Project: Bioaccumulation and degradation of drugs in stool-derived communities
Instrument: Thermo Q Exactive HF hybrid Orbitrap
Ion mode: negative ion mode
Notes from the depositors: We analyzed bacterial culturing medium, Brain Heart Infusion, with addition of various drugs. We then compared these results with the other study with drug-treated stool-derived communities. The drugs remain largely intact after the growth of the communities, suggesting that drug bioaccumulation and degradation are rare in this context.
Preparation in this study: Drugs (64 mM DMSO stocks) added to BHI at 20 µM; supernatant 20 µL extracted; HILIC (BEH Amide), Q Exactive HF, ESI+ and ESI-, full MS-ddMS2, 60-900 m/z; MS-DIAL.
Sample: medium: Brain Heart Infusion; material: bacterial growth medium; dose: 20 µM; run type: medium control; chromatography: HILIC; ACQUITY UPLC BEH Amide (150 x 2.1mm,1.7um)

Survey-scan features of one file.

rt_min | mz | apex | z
2.96 | 521.328 | 3.5e5 | -
2.96 | 387.152 | 3.5e5 | -
2.96 | 236.077 | 3.4e5 | -
2.96 | 372.225 | 3.3e5 | -
2.96 | 376.102 | 3.0e5 | -
2.96 | 430.231 | 2.5e5 | -
2.96 | 455.262 | 2.5e5 | -
2.96 | 391.147 | 2.5e5 | -
2.96 | 531.279 | 2.2e5 | -
2.96 | 346.137 | 1.4e5 | -
2.96 | 359.050 | 1.4e5 | -
2.97 | 243.062 | 1.3e6 | -
2.97 | 211.083 | 1.2e6 | -
2.97 | 373.209 | 1.2e6 | 1
2.97 | 215.067 | 9.7e5 | -
2.97 | 68.995 | 7.9e5 | -
2.97 | 290.100 | 7.0e5 | -
2.97 | 361.137 | 5.1e5 | -
2.97 | 320.110 | 5.1e5 | 1
2.97 | 153.148 | 4.7e5 | -
2.97 | 289.116 | 4.5e5 | -
2.97 | 100.933 | 4.3e5 | -
2.97 | 472.205 | 4.2e5 | -
2.97 | 505.179 | 4.1e5 | -
2.97 | 358.210 | 4.0e5 | -
2.97 | 331.126 | 3.6e5 | -
2.97 | 516.280 | 3.5e5 | -
2.97 | 162.040 | 3.4e5 | -
2.97 | 460.242 | 3.4e5 | -
2.97 | 305.018 | 3.3e5 | -
2.97 | 340.162 | 3.1e5 | -
2.97 | 276.084 | 2.7e5 | -
2.97 | 146.095 | 2.7e5 | -
2.97 | 367.136 | 2.6e5 | -
2.97 | 135.029 | 2.3e5 | -
2.97 | 420.235 | 2.3e5 | -
2.97 | 402.236 | 2.2e5 | -
2.97 | 416.215 | 1.8e5 | -
2.97 | 206.067 | 1.7e5 | -
2.97 | 423.665 | 1.7e5 | -
2.97 | 408.199 | 1.5e5 | -
2.97 | 108.056 | 1.5e5 | -
2.97 | 367.174 | 1.5e5 | -
2.97 | 429.247 | 1.4e5 | -
2.97 | 432.246 | 1.3e5 | -
2.97 | 171.041 | 1.0e6 | -
2.97 | 116.928 | 9.0e5 | -
2.97 | 287.173 | 8.6e5 | -
2.97 | 388.147 | 7.7e5 | -
2.97 | 406.220 | 6.7e5 | -
2.97 | 460.224 | 5.8e5 | -
2.97 | 359.194 | 4.8e5 | -
2.97 | 115.920 | 4.5e5 | -
2.97 | 382.174 | 4.3e5 | -
2.97 | 492.294 | 4.2e5 | -
2.97 | 245.089 | 3.1e5 | -
2.97 | 365.120 | 2.8e5 | -
2.97 | 317.183 | 2.2e5 | -
2.97 | 444.174 | 2.1e5 | -
2.97 | 388.221 | 2.0e5 | -
2.97 | 357.104 | 2.0e5 | -
2.97 | 326.147 | 1.9e5 | -
2.97 | 395.131 | 1.9e5 | -
2.97 | 425.179 | 1.3e5 | -
2.98 | 348.105 | 6.6e5 | -
2.98 | 337.126 | 5.6e5 | -
2.98 | 497.102 | 3.6e5 | -
2.98 | 318.094 | 2.3e5 | -
2.98 | 390.116 | 2.1e5 | -
2.98 | 479.199 | 1.7e5 | -
2.98 | 403.147 | 1.6e5 | -
2.98 | 377.132 | 1.5e5 | -
2.98 | 279.066 | 1.4e5 | -
2.98 | 445.242 | 1.3e5 | -
2.99 | 491.163 | 1.1e6 | 1
2.99 | 282.121 | 9.5e5 | -
2.99 | 519.158 | 3.1e5 | -
2.99 | 242.078 | 2.9e5 | -
2.99 | 314.112 | 2.1e5 | -
2.99 | 417.103 | 1.8e5 | -
2.99 | 306.094 | 1.7e5 | -
2.99 | 312.131 | 1.5e5 | -
3.00 | 245.125 | 7.7e5 | -
3.00 | 229.047 | 3.6e5 | -
3.00 | 532.238 | 3.0e5 | -
3.00 | 462.185 | 2.6e5 | -
3.00 | 681.179 | 1.5e5 | -
3.00 | 171.006 | 1.3e5 | -
3.00 | 294.083 | 8.5e5 | 1
3.00 | 274.152 | 6.2e5 | 1
3.00 | 201.051 | 5.7e5 | -
3.00 | 345.178 | 4.4e5 | 1
3.00 | 217.119 | 3.1e5 | -
3.00 | 490.180 | 2.3e5 | -
3.00 | 316.115 | 1.6e5 | -
3.00 | 344.123 | 1.4e5 | -
3.01 | 230.126 | 6.8e5 | 1
3.01 | 317.147 | 4.4e5 | -
3.01 | 374.132 | 3.0e5 | -
3.01 | 404.143 | 3.0e5 | -
3.01 | 304.526 | 2.2e5 | -
3.01 | 660.809 | 1.8e5 | 2
3.01 | 610.060 | 1.7e5 | -
3.01 | 191.036 | 1.6e5 | -
3.01 | 414.284 | 1.6e5 | -
3.01 | 336.042 | 1.5e5 | -
3.01 | 704.239 | 1.4e5 | -
3.02 | 190.970 | 8.1e5 | 1
3.02 | 302.147 | 8.0e5 | 1
3.02 | 335.157 | 7.7e5 | 1
3.02 | 324.529 | 5.6e5 | 2
3.02 | 268.105 | 3.7e5 | -
3.02 | 521.739 | 3.0e5 | 2
3.02 | 224.067 | 2.6e5 | -
3.02 | 303.167 | 2.6e5 | -
3.02 | 361.045 | 2.6e5 | -
3.02 | 359.169 | 2.1e5 | -
3.02 | 228.062 | 2.0e5 | -
3.02 | 473.092 | 1.7e5 | -
3.03 | 269.089 | 6.4e5 | 1
3.03 | 273.157 | 4.7e5 | 1
3.03 | 652.343 | 2.7e5 | 1
3.03 | 161.093 | 2.5e5 | -
3.03 | 386.278 | 1.8e5 | -
3.03 | 487.210 | 1.6e5 | 2
3.03 | 477.148 | 1.3e5 | -
3.03 | 650.066 | 1.3e5 | -
3.03 | 301.163 | 6.5e5 | 1
3.03 | 260.136 | 5.4e5 | 1
3.03 | 203.103 | 3.6e5 | -
3.03 | 589.280 | 2.8e5 | 2
3.03 | 620.217 | 1.6e5 | -
3.03 | 616.295 | 1.5e5 | -
3.03 | 333.178 | 1.5e5 | -
3.03 | 513.124 | 1.4e5 | -
3.03 | 569.684 | 1.3e5 | 2
3.04 | 259.141 | 8.6e5 | 1
3.04 | 333.059 | 6.7e5 | 1
3.04 | 395.241 | 4.4e5 | 1
3.04 | 288.131 | 4.4e5 | -
3.04 | 287.147 | 2.0e5 | -
3.04 | 319.037 | 2.0e5 | -
3.04 | 184.001 | 1.7e5 | -
3.04 | 405.127 | 1.6e5 | -
3.04 | 242.115 | 1.4e5 | -
3.05 | 402.200 | 7.6e5 | 1
3.05 | 361.173 | 2.9e5 | -
3.05 | 360.189 | 1.8e5 | -
3.05 | 352.108 | 1.3e5 | -
3.05 | 621.201 | 4.7e5 | 1
3.05 | 515.320 | 3.3e5 | 1
3.05 | 389.168 | 2.4e5 | -
3.05 | 606.075 | 1.9e5 | -
3.05 | 564.180 | 1.6e5 | -
3.06 | 307.151 | 1.3e6 | 1
3.06 | 549.181 | 5.2e5 | 1
3.06 | 191.011 | 4.2e5 | -
3.06 | 324.037 | 3.1e5 | -
3.06 | 388.184 | 2.8e5 | -
3.06 | 375.152 | 2.2e5 | -
3.06 | 492.159 | 1.9e5 | 1
3.06 | 338.067 | 1.8e5 | -
3.07 | 113.936 | 7.7e5 | -
3.07 | 347.157 | 5.2e5 | -
3.07 | 578.689 | 4.2e5 | 2
3.07 | 344.040 | 4.2e5 | -
3.07 | 458.078 | 1.3e5 | -
3.07 | 79.956 | 2.0e5 | -
3.07 | 210.913 | 1.5e5 | -
3.08 | 210.904 | 1.2e6 | -
3.08 | 158.978 | 1.1e6 | 1
3.08 | 196.923 | 1.1e6 | -
3.08 | 288.987 | 4.6e5 | -
3.08 | 191.070 | 4.2e5 | -
3.08 | 97.959 | 3.7e5 | -
3.08 | 196.885 | 2.2e5 | -
3.08 | 216.909 | 2.2e5 | -
3.08 | 195.859 | 2.1e5 | -
3.09 | 173.926 | 4.3e5 | -
3.09 | 356.990 | 2.1e5 | -
3.09 | 129.936 | 1.6e5 | -
3.09 | 174.937 | 1.3e5 | -
3.09 | 259.022 | 4.9e5 | -
3.09 | 421.076 | 3.7e5 | 1
3.10 | 89.024 | 8.5e5 | -
3.10 | 350.103 | 5.1e5 | 1
3.10 | 282.157 | 5.1e5 | 1
3.11 | 273.193 | 4.3e5 | 1
3.11 | 176.056 | 3.6e5 | 1
3.11 | 301.199 | 3.1e5 | 1
3.12 | 457.538 | 2.2e5 | -
3.12 | 530.295 | 1.3e5 | 1
3.12 | 489.055 | 1.3e5 | 2
3.12 | 477.541 | 2.2e5 | 2
3.13 | 457.047 | 1.5e5 | -
3.14 | 116.071 | 9.2e5 | -
3.14 | 477.050 | 3.0e5 | 1
3.15 | 497.053 | 1.9e5 | 2
3.17 | 112.964 | 1.3e5 | -
3.18 | 61.987 | 3.4e5 | -
3.18 | 194.946 | 1.6e5 | -
3.18 | 89.024 | 8.4e5 | -
3.19 | 146.938 | 1.2e6 | 1
3.19 | 87.008 | 2.9e5 | -
3.20 | 190.973 | 3.6e5 | -
3.20 | 191.070 | 2.7e5 | 1
3.21 | 118.050 | 3.4e5 | -
3.21 | 243.931 | 1.3e5 | 2
3.21 | 116.071 | 8.7e5 | -
3.23 | 102.948 | 2.7e5 | -
3.24 | 89.024 | 8.6e5 | -
3.24 | 116.071 | 8.4e5 | -
3.24 | 111.008 | 7.4e5 | -
3.24 | 118.050 | 3.3e5 | -
3.24 | 235.926 | 2.1e5 | -
3.24 | 68.995 | 8.9e5 | -
3.29 | 232.931 | 1.9e5 | -
3.29 | 111.008 | 4.6e5 | -
3.30 | 146.938 | 1.4e6 | -
3.30 | 174.956 | 1.3e6 | 1
3.30 | 89.024 | 8.6e5 | -
3.30 | 116.071 | 8.0e5 | -
3.30 | 88.040 | 2.0e5 | -
3.30 | 293.049 | 1.3e5 | -
3.30 | 320.887 | 1.4e5 | -
3.31 | 68.995 | 9.3e5 | -
3.32 | 128.035 | 9.0e5 | -
3.33 | 146.938 | 1.3e6 | -
3.33 | 88.039 | 1.8e5 | -
3.33 | 188.933 | 1.3e5 | -
3.33 | 68.995 | 9.5e5 | -
3.33 | 178.977 | 1.6e5 | -
3.34 | 289.937 | 6.0e5 | -
3.35 | 146.938 | 1.3e6 | -
3.35 | 68.995 | 9.6e5 | -
3.35 | 336.859 | 1.5e5 | -
3.35 | 101.024 | 1.9e5 | -
3.36 | 68.995 | 9.7e5 | -
3.36 | 88.040 | 1.9e5 | -
3.37 | 116.071 | 7.6e5 | -
3.37 | 61.987 | 7.1e5 | -
3.37 | 154.974 | 2.0e5 | -
3.37 | 68.995 | 9.9e5 | -
3.37 | 180.973 | 5.8e5 | -
3.37 | 152.978 | 1.4e5 | -
3.38 | 116.071 | 8.1e5 | -
3.38 | 230.956 | 1.8e5 | -
3.38 | 190.969 | 1.4e5 | -
3.39 | 116.928 | 8.8e5 | -
3.39 | 206.972 | 1.3e5 | -
3.41 | 128.035 | 9.1e5 | -
3.43 | 187.941 | 3.8e5 | -
3.46 | 190.969 | 1.4e5 | -
3.46 | 68.995 | 1.2e6 | -
3.47 | 117.018 | 3.4e5 | -
3.47 | 75.008 | 2.3e5 | -
3.47 | 132.867 | 1.7e5 | -
3.47 | 116.928 | 1.2e6 | -
3.47 | 128.035 | 1.0e6 | -
3.49 | 146.938 | 1.0e6 | -
3.49 | 160.841 | 2.0e5 | -
3.50 | 196.894 | 4.7e5 | -
3.50 | 115.920 | 3.2e5 | -
3.51 | 68.995 | 1.1e6 | -
3.51 | 187.861 | 1.6e5 | -
3.52 | 128.035 | 9.5e5 | -
3.52 | 264.882 | 1.4e5 | -
3.52 | 226.978 | 1.6e5 | -
3.54 | 100.933 | 3.5e5 | -
3.54 | 68.995 | 1.1e6 | -
3.55 | 115.920 | 4.1e5 | -
3.56 | 116.071 | 8.4e5 | -
3.58 | 100.933 | 4.4e5 | -
3.59 | 116.071 | 8.3e5 | -
3.59 | 173.926 | 3.7e5 | -
3.60 | 99.925 | 1.7e5 | -
3.60 | 61.987 | 7.8e5 | -
3.61 | 115.920 | 5.6e5 | -
3.61 | 100.933 | 5.0e5 | -
3.61 | 299.919 | 2.0e5 | -
3.63 | 68.995 | 9.9e5 | -
3.63 | 115.920 | 5.6e5 | -
3.63 | 258.916 | 2.2e5 | -
3.63 | 100.933 | 4.7e5 | -
3.64 | 144.923 | 3.0e5 | -
3.64 | 117.928 | 2.4e5 | -
3.66 | 100.933 | 4.4e5 | -
3.67 | 115.920 | 4.8e5 | -
3.68 | 180.899 | 1.5e5 | -
3.69 | 100.933 | 4.2e5 | -
3.70 | 100.933 | 4.2e5 | -
3.71 | 115.920 | 4.7e5 | -
3.71 | 232.944 | 1.2e5 | -
3.72 | 61.987 | 1.0e6 | -
3.73 | 181.947 | 1.4e5 | -
3.74 | 111.008 | 2.6e5 | -
3.74 | 197.963 | 4.3e5 | -
3.74 | 96.969 | 1.4e6 | -
3.75 | 68.995 | 8.6e5 | -
3.75 | 116.071 | 8.3e5 | -
3.75 | 146.965 | 5.5e5 | -
3.76 | 164.956 | 3.3e5 | -
3.76 | 162.838 | 1.8e5 | -
3.77 | 68.995 | 8.3e5 | -
3.77 | 248.960 | 1.7e5 | -
3.77 | 275.997 | 1.3e5 | -
3.77 | 310.979 | 1.3e5 | -
3.77 | 154.928 | 1.3e5 | -
3.78 | 129.975 | 1.3e5 | -
3.79 | 115.920 | 5.1e5 | -
3.79 | 100.933 | 4.8e5 | -
3.79 | 132.029 | 2.2e5 | -
